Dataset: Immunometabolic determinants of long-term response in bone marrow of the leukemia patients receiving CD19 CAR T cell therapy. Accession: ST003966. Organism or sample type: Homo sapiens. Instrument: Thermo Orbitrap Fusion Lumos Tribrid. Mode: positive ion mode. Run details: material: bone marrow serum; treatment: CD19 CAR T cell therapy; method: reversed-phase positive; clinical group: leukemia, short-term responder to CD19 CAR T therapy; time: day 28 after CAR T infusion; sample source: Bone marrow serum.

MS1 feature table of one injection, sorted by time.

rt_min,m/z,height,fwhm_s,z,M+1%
10.63,501.394,1.5e6,3,-,-
10.63,112.519,1.3e6,4,-,-
10.63,738.507,9.3e5,10,-,-
10.63,763.325,8.6e5,4,-,-
10.64,292.888,1.6e6,27,-,-
10.64,615.455,9.5e5,10,-,-
10.64,736.910,8.9e5,6,-,-
10.65,570.355,1.3e6,7,-,-
10.65,710.517,8.4e5,8,-,-
10.65,707.289,8.0e5,6,-,-
10.65,678.271,7.2e5,3,-,-
10.65,723.004,7.2e5,3,-,-
10.65,419.315,6.9e5,9,-,-
10.66,774.934,1.5e6,6,-,-
10.66,166.989,1.5e6,47,-,-
10.66,294.883,7.7e5,6,-,-
10.67,704.488,9.9e5,8,-,-
10.67,784.793,9.6e5,7,-,-
10.67,660.461,7.2e5,7,-,-
10.67,669.666,7.1e5,3,-,-
10.67,700.489,6.9e5,10,2,93
10.68,268.246,3.6e6,37,-,-
10.68,178.288,3.3e6,3,-,-
10.68,745.514,1.5e6,6,-,-
10.68,380.337,1.4e6,3,-,-
10.68,821.562,1.3e6,5,-,-
10.68,737.512,1.2e6,8,-,-
10.68,725.500,1.2e6,7,-,-
10.68,716.493,9.9e5,8,-,-
10.68,407.352,9.8e5,3,-,-
10.68,333.914,9.1e5,21,-,-
10.68,759.276,9.0e5,9,-,-
10.68,736.709,8.9e5,9,-,-
10.68,775.530,7.3e5,11,-,-
10.68,424.364,7.2e5,4,-,-
10.68,336.311,3.0e6,3,-,-
10.68,319.284,3.0e6,3,-,-
10.68,364.342,1.9e6,3,-,-
10.68,371.101,1.8e6,3,-,-
10.68,463.130,1.6e6,4,-,-
